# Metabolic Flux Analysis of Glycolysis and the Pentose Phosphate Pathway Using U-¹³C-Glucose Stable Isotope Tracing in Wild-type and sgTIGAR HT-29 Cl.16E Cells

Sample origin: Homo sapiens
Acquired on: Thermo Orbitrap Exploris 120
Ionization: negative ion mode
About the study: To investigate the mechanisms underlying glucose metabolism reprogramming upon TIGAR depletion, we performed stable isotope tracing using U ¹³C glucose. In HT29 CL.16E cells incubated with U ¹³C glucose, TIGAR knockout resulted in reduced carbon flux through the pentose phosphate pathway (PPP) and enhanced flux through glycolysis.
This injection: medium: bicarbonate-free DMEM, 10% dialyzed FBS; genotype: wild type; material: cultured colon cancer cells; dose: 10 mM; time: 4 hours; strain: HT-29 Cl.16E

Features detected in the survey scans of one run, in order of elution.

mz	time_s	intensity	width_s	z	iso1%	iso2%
964.6147	335	2.2e5	2	-	-	-
955.6284	335	2.1e5	2	-	-	-
636.5844	335	2.1e5	2	-	-	-
500.0671	335	2.1e5	2	-	-	-
310.0586	335	2.0e5	2	-	-	-
642.0574	335	1.9e5	2	-	-	-
290.0654	335	1.8e5	4	-	-	-
302.5335	336	9.9e5	2	2	23	-
111.0200	336	7.8e5	2	-	-	-
705.9995	336	7.5e5	2	1	35	-
640.0964	336	7.2e5	2	-	-	-
305.5436	336	7.1e5	2	2	44	-
201.0710	336	6.5e5	2	-	-	-
714.0260	336	6.2e5	2	1	24	-
168.9894	336	6.0e5	10	-	-	-
684.0516	336	5.5e5	2	-	-	-
305.0418	336	5.4e5	2	-	-	-
130.0874	336	4.0e5	4	-	-	-
710.0604	336	3.0e5	4	-	-	-
652.0575	336	3.0e5	3	-	-	-
712.0192	336	3.0e5	2	1	70	-
690.0710	336	2.2e5	2	-	-	-
402.9952	336	1.9e5	2	-	-	-
634.0764	336	1.7e6	3	-	-	-
203.0866	336	1.2e6	2	-	-	-
635.0796	336	1.2e6	2	-	-	-
96.9696	336	9.5e5	2	-	-	-
309.0553	336	8.8e5	2	2	27	-
507.0907	336	3.3e5	2	-	-	-
633.5739	336	3.3e5	2	-	-	-
168.9813	336	3.1e5	2	-	-	-
711.0160	336	2.8e5	1	-	-	-
158.9391	336	2.7e5	2	-	-	-
673.0817	336	2.2e5	1	-	-	-
632.5712	336	2.0e5	2	-	-	-
576.1119	336	2.0e5	2	-	-	-
717.0360	336	1.9e5	2	-	-	-
499.0639	336	1.9e5	2	-	-	-
271.9261	336	1.3e6	1	1	11	-
658.0644	336	6.3e5	3	-	-	-
101.0244	336	5.4e5	2	-	-	-
637.5881	336	4.9e5	2	-	-	-
196.8949	336	4.5e5	2	-	-	-
308.0520	336	3.9e5	2	-	-	-
113.0155	336	2.9e5	3	-	-	-
663.0815	336	2.9e5	3	-	-	-
203.0230	336	2.8e5	8	-	-	-
964.1129	336	2.7e5	1	-	-	-
179.0561	336	2.5e5	19	-	-	-
716.0801	336	2.2e5	3	-	-	-
723.1039	336	2.0e5	3	1	54	-
193.0264	336	1.5e6	1	-	-	-
78.9590	336	6.0e5	3	-	-	-
650.0370	336	4.2e5	3	-	-	-
740.0678	336	3.4e5	3	-	-	-
192.0231	336	3.3e5	1	-	-	-
112.0122	336	3.3e5	3	-	-	-
732.0404	336	3.1e5	4	-	-	-
145.0143	336	3.1e5	2	-	-	-
718.0870	336	2.9e5	2	-	-	-
172.0008	336	2.9e5	2	-	-	-
656.0576	336	2.4e5	3	2	60	-
645.5694	336	2.3e5	2	2	122	-
102.0278	336	2.1e5	2	-	-	-
231.0622	337	1.2e6	1	-	-	-
167.0462	337	3.5e5	1	-	-	-
759.1793	337	2.8e5	3	-	-	-
135.0210	337	2.3e5	3	-	-	-
116.9286	337	1.1e6	2	-	-	-
194.9059	337	1.7e6	5	-	-	-
308.0759	338	5.4e5	3	-	-	-
300.0490	338	5.3e5	3	1	10	-
379.0861	338	2.8e5	2	2	29	-
195.9058	338	2.6e5	5	-	-	-
154.0622	338	2.5e5	5	-	-	-
306.0692	338	2.1e5	2	-	-	-
272.8832	338	2.3e5	5	-	-	-
387.0262	338	2.1e5	4	1	14	-
143.9915	338	5.0e5	4	-	-	-
313.0443	338	2.3e5	2	1	12	-
146.9660	339	1.8e6	4	-	-	-
318.0611	339	6.9e5	2	1	30	12
223.0200	339	2.2e5	4	-	-	-
116.9725	339	2.2e5	4	-	-	-
305.0231	339	3.2e5	4	1	9	-
116.9286	339	9.2e5	3	-	-	-
149.0366	339	4.7e5	1	-	-	-
131.0260	339	3.3e5	1	-	-	-
354.0312	340	2.5e5	2	1	9	-
201.0255	340	1.7e6	6	-	-	-
250.0462	340	2.6e5	2	-	-	-
85.0295	340	1.9e5	1	-	-	-
129.0194	340	1.6e6	2	-	-	-
168.0431	340	9.2e5	3	1	5	-
131.0261	340	6.9e5	2	-	-	-
151.0433	340	3.5e5	2	-	-	-
150.0400	340	3.1e5	2	-	-	-
133.0328	341	2.1e5	2	-	-	-
134.8947	341	4.1e5	1	-	-	-
259.1412	341	2.2e5	2	-	-	-
415.0623	341	4.0e5	1	-	-	-
282.9577	341	2.9e5	1	-	-	-
336.0694	341	1.9e6	2	1	7	-
133.0143	341	1.4e6	2	1	7	23
112.0122	341	5.8e5	2	-	-	-
160.0251	341	4.1e5	1	-	-	-
572.9771	341	3.2e5	1	-	-	-
87.0087	341	2.9e5	1	-	-	-
85.0295	341	2.6e5	2	-	-	-
196.0365	341	2.5e5	1	-	-	-
260.8924	341	2.1e5	1	-	-	-
132.0304	341	1.9e5	1	-	-	-
238.9104	341	1.9e5	1	-	-	-
431.0291	342	1.4e6	1	1	22	-
453.0182	342	8.0e5	1	-	-	-
550.9953	342	3.3e5	1	-	-	-
168.9812	342	2.9e5	1	-	-	-
232.0130	342	1.8e5	1	-	-	-
197.8950	342	1.9e6	3	-	-	-
275.0449	342	5.3e5	2	-	-	-
393.1086	342	4.9e5	2	-	-	-
203.0864	342	5.5e5	1	-	-	-
280.0616	342	4.7e5	1	-	-	-
130.0874	342	3.7e5	17	-	-	-
804.2180	342	2.7e5	3	-	-	-
345.0088	342	1.5e6	5	-	-	-
202.9323	342	6.8e5	4	-	-	-
397.8897	342	6.0e5	3	-	-	-
298.8583	342	4.9e5	3	-	-	-
237.9023	342	2.4e5	3	-	-	-
732.7221	342	2.0e5	4	-	-	-
481.9775	342	1.8e5	4	-	-	-
398.8861	343	1.9e6	4	-	-	-
232.9024	343	5.6e5	4	-	-	-
538.8191	343	2.4e5	3	-	-	-
344.0053	343	1.9e5	3	-	-	-
390.9003	343	1.8e6	4	-	-	-
412.8697	343	1.4e6	4	1	16	15
174.9469	343	1.1e6	5	-	-	-
488.8773	343	1.0e6	3	-	-	-
586.8541	343	6.1e5	3	-	-	-
330.8793	343	6.0e5	5	-	-	-
260.9391	343	5.4e5	4	-	-	-
556.7866	343	4.9e5	4	-	-	-
450.8381	343	3.6e5	7	-	-	-
306.0766	343	3.4e5	4	-	-	-
804.7897	343	3.4e5	3	-	-	-
684.8306	343	3.3e5	2	-	-	-
296.8822	343	2.7e5	3	-	-	-
632.7820	343	2.5e5	3	-	-	-
114.0561	343	2.4e5	21	-	-	-
652.7556	343	2.3e5	4	-	-	-
203.0866	343	1.7e6	3	-	-	-
610.7996	343	4.4e5	4	-	-	-
706.8131	343	4.2e5	2	-	-	-
521.9834	343	4.2e5	3	-	-	-
420.8682	343	2.6e5	3	-	-	-
74.0248	343	2.5e5	3	-	-	-
548.8152	343	2.3e5	6	-	-	-
752.7407	343	1.9e5	4	-	-	-
201.0710	344	9.1e5	4	1	22	29
608.8358	344	4.3e5	3	-	-	-
654.7634	344	3.5e5	2	-	-	-
160.9296	344	3.2e5	3	-	-	-
428.8561	344	3.1e5	4	-	-	-
618.7852	344	3.0e5	2	-	-	-
412.8822	344	1.7e6	5	-	-	-
296.8948	344	8.9e5	4	-	-	-
318.9198	344	4.7e5	4	-	-	-
338.9887	344	3.9e5	4	-	-	-
434.8519	344	3.4e5	7	-	-	-
848.7537	344	3.0e5	4	-	-	-
300.9092	344	2.5e5	4	-	-	-
296.8694	344	2.4e5	4	-	-	-
356.8615	344	2.3e5	4	-	-	-
259.0225	344	2.2e5	1	-	-	-
434.8642	344	1.8e6	7	-	-	-
98.9738	344	1.5e6	2	-	-	-
254.9133	344	1.1e6	3	-	-	-
534.8048	344	6.5e5	4	-	-	-
510.8589	344	5.5e5	4	-	-	-
728.7955	344	4.0e5	5	-	-	-
279.9491	344	3.2e5	3	-	-	-
676.7455	344	3.1e5	3	-	-	-
258.9265	344	2.6e5	5	-	-	-
518.8449	344	2.4e5	4	-	-	-
554.7791	344	3.4e5	4	-	-	-
826.7715	344	3.2e5	4	-	-	-
458.8099	344	2.0e5	4	-	-	-
234.0287	345	5.2e5	2	-	-	-
120.0316	345	3.2e5	15	-	-	-
179.8844	345	4.6e5	6	-	-	-
178.9727	345	3.3e5	8	-	-	-
474.8127	345	2.9e5	4	-	-	-
91.0505	345	2.5e5	7	-	-	-
228.0626	345	2.1e5	2	-	-	-
193.0264	345	9.6e5	1	1	18	-
630.8184	345	7.9e5	4	-	-	-
540.0537	345	4.9e5	2	-	-	-
750.7774	345	4.4e5	4	-	-	-
535.0370	345	1.8e5	2	-	-	-
532.8410	345	1.2e6	6	-	-	-
216.9846	345	1.9e5	4	-	-	-
152.9864	346	8.1e5	2	-	-	-
532.8286	346	3.0e5	6	-	-	-
629.1936	346	5.4e5	2	1	34	38
265.1479	346	4.3e5	4	1	22	-
620.1631	346	2.8e5	2	-	-	-
628.1901	346	2.2e5	2	-	-	-
399.1019	346	1.8e6	2	-	-	-
336.8874	346	1.5e6	7	-	-	-
622.1701	346	1.3e6	2	1	39	-
290.0882	346	1.1e6	2	1	12	-
397.0951	346	9.3e5	2	1	29	-
293.0982	346	9.2e5	2	-	-	-
621.1668	346	8.2e5	2	-	-	-
301.1251	346	6.9e5	2	-	-	-
322.0444	346	6.1e5	2	-	-	-
299.1183	346	4.2e5	2	-	-	-
627.1868	346	3.2e5	2	-	-	-
135.0209	346	1.6e6	1	-	-	-
115.0037	346	1.2e6	1	-	-	-
136.0243	347	1.4e6	1	-	-	-
194.9004	347	9.3e5	6	-	-	-
166.9751	347	2.8e5	2	-	-	-
352.8611	347	2.7e5	7	-	-	-
641.8086	347	2.0e5	2	-	-	-
296.9825	347	3.3e5	3	-	-	-
576.8050	347	3.1e5	2	-	-	-
674.7826	347	2.9e5	3	-	-	-
772.7598	347	2.3e5	3	-	-	-
229.0119	347	2.2e5	2	-	-	-
870.7357	347	1.8e5	3	-	-	-
116.0070	347	9.2e5	1	-	-	-
554.8230	347	7.3e5	4	-	-	-
652.8005	347	5.3e5	5	-	-	-
238.9770	347	4.2e5	2	-	-	-
240.9837	347	2.2e5	2	-	-	-
570.7972	347	2.1e5	7	-	-	-
119.0171	348	8.6e5	1	-	-	-
456.8461	348	6.8e5	4	-	-	-
318.8768	348	6.1e5	8	-	-	-
333.9545	348	2.7e5	3	-	-	-
247.0320	348	3.8e5	2	-	-	-
280.0384	348	2.9e5	2	-	-	-
296.8201	348	2.4e5	3	1	22	-
334.9580	348	2.1e5	1	-	-	-
174.9884	348	1.9e5	9	-	-	-
408.0117	348	1.3e6	2	1	26	-
402.9949	348	1.2e6	2	1	14	-
275.0216	348	1.1e6	2	1	21	-
168.9812	348	1.0e6	1	-	-	-
277.0283	348	9.5e5	2	-	-	-
696.0437	348	8.4e5	2	1	32	35
278.0317	348	7.5e5	2	-	-	-
410.0184	348	4.2e5	2	1	37	-
331.9478	348	3.2e5	2	-	-	-
713.0080	348	3.0e5	1	-	-	-
276.0320	348	2.4e5	2	-	-	-
74.9998	348	2.3e5	5	-	-	-
718.0259	348	2.2e5	2	-	-	-
691.0269	348	1.1e6	1	1	13	-
72.9931	348	7.6e5	4	-	-	-
279.0350	348	4.6e5	2	-	-	-
210.0282	348	4.6e5	1	-	-	-
600.0729	348	3.1e5	1	-	-	-
91.0311	348	3.1e5	6	-	-	-
274.0253	348	2.9e5	2	-	-	-
550.9975	348	2.5e5	2	-	-	-
203.0230	348	2.4e5	7	-	-	-
281.0418	348	2.2e5	2	-	-	-
565.0478	349	1.4e6	2	1	22	-
201.0255	349	1.4e6	5	-	-	-
593.0498	349	7.1e5	2	1	10	-
598.0665	349	6.2e5	2	1	26	-
545.9809	349	5.1e5	1	-	-	-
74.0239	349	4.9e5	3	-	-	-
568.0581	349	2.8e5	2	-	-	-
92.0345	349	2.8e5	10	-	-	-
547.9234	349	2.5e5	1	-	-	-
645.9000	349	2.2e5	1	-	-	-
328.0454	349	2.0e5	2	-	-	-
804.0858	349	5.2e5	1	-	-	-
427.9641	349	3.4e5	2	-	-	-
639.0000	349	3.3e5	1	-	-	-
809.1024	349	3.0e5	1	1	46	-
569.0621	349	2.4e5	2	-	-	-
192.0179	349	1.4e6	1	-	-	-
241.0119	349	6.5e5	2	-	-	-
659.0398	349	4.9e5	2	-	-	-
448.0040	349	4.4e5	2	-	-	-
429.0320	349	4.2e5	2	-	-	-
513.0294	349	2.7e5	2	1	26	-
453.0209	349	2.3e5	2	1	39	-
193.0264	349	1.5e6	1	-	-	-
89.0244	349	1.1e6	5	-	-	-
73.0206	349	1.0e6	3	-	-	-
637.0578	349	6.3e5	2	1	20	-
508.0126	349	5.4e5	2	1	32	-
430.0356	349	5.2e5	2	-	-	-
377.0336	349	3.1e5	3	2	36	-
642.0746	349	3.1e5	2	1	26	-
379.5420	349	1.9e5	3	-	-	-
119.0171	350	1.2e6	4	-	-	-
150.9707	350	4.4e5	2	-	-	-
195.0329	350	4.1e5	2	-	-	-
387.9717	350	2.6e5	3	-	-	-
90.0278	350	2.5e5	4	-	-	-
519.0412	350	1.4e6	3	-	-	-
941.1125	350	5.0e5	2	1	23	-
523.0124	350	4.4e5	2	-	-	-
403.0537	350	3.2e5	2	-	-	-
712.0663	350	3.2e5	2	-	-	-
80.9633	350	3.0e5	3	-	-	-
997.6415	350	2.6e5	1	-	-	-
70.2337	350	2.1e5	1	-	-	-
501.0307	350	1.7e6	2	1	7	-
112.0517	350	1.1e6	2	-	-	-
311.9769	350	8.1e5	2	-	-	-
200.9472	350	4.9e5	2	-	-	-
271.9843	350	3.5e5	2	-	-	-
102.9703	350	3.2e5	2	-	-	-
614.0893	350	2.9e5	2	-	-	-
114.0561	350	2.1e5	27	-	-	-
232.0105	351	1.5e6	3	1	6	-
201.0255	351	1.4e6	1	-	-	-
865.1183	351	1.2e6	2	1	26	7
116.0071	351	1.1e6	1	-	-	-
443.0462	351	9.7e5	3	1	11	-
87.0087	351	4.4e5	6	-	-	-
755.0748	351	2.8e5	3	1	48	-
948.6532	351	2.7e5	2	2	57	-
274.0085	351	2.3e5	2	-	-	-
476.0784	351	2.2e5	2	-	-	-
654.0823	351	1.3e6	2	1	16	4
730.0770	351	8.5e5	3	-	-	-
963.0945	351	4.9e5	2	1	22	-
112.0121	351	4.7e5	2	-	-	-
903.1147	351	2.8e5	2	-	-	-
88.0404	351	2.6e5	9	-	-	-
1008.6324	351	2.3e5	1	-	-	-
952.1037	351	1.9e5	1	-	-	-
308.0054	351	7.2e5	4	1	6	-
752.0598	351	6.3e5	3	1	21	-
887.0999	351	2.9e5	3	-	-	-
259.0224	351	2.8e5	2	-	-	-
676.0644	351	2.6e5	3	-	-	-
985.0761	351	2.3e5	2	-	-	-
405.9824	351	2.3e5	2	-	-	-
300.8662	351	2.0e5	3	-	-	-
198.9179	351	7.6e5	5	-	-	-
541.0231	351	6.2e5	4	-	-	-
774.0418	351	4.0e5	1	-	-	-
850.0360	351	2.8e5	1	-	-	-
872.0180	351	2.5e5	2	-	-	-
409.9537	351	2.5e5	4	-	-	-
364.9677	351	2.4e5	2	-	-	-
244.9973	351	2.1e5	2	-	-	-
796.0234	351	1.8e5	1	-	-	-
329.9874	352	5.6e5	4	-	-	-
563.0050	352	3.3e5	2	-	-	-
660.9828	352	3.2e5	1	-	-	-
88.0403	352	2.1e5	1	-	-	-
497.1019	352	2.0e5	2	-	-	-
894.0000	352	1.8e5	1	-	-	-
196.8949	352	1.6e6	2	-	-	-
116.0071	352	8.0e5	2	-	-	-
351.9692	352	4.5e5	2	-	-	-
196.0365	352	2.4e5	5	-	-	-
758.9599	352	1.9e5	1	-	-	-
682.9645	352	1.9e5	1	-	-	-
113.0155	352	5.2e5	5	-	-	-
318.8768	352	4.8e5	4	-	-	-
427.9642	352	2.8e5	2	-	-	-
547.9232	352	2.6e5	2	-	-	-
296.8948	352	2.6e5	2	-	-	-
154.9656	352	2.3e5	3	-	-	-
471.9282	352	2.1e5	2	-	-	-
175.0248	352	2.0e5	3	-	-	-
449.9463	352	1.8e5	2	-	-	-
219.0622	353	2.5e5	2	-	-	-
89.0244	353	6.7e5	6	-	-	-
216.9284	353	3.6e5	6	-	-	-
467.0912	353	3.4e5	2	1	21	9
456.8462	353	3.0e5	5	-	-	-
469.0978	353	2.2e5	2	1	22	25
336.8874	354	3.5e5	5	-	-	-
121.0295	354	2.1e5	2	-	-	-
141.0170	354	1.5e6	4	-	-	-
134.8947	354	3.3e5	3	-	-	-
165.0193	354	4.1e5	3	-	-	-
168.9894	355	4.0e5	2	-	-	-
260.8923	355	3.0e5	6	-	-	-
178.9727	355	1.9e5	4	-	-	-
200.9546	355	1.9e5	4	-	-	-
141.0170	355	1.7e6	2	-	-	-
118.0138	355	1.6e6	4	-	-	-
194.9059	355	6.8e5	6	-	-	-
86.0328	355	4.5e5	1	-	-	-
203.0230	355	2.6e5	4	-	-	-
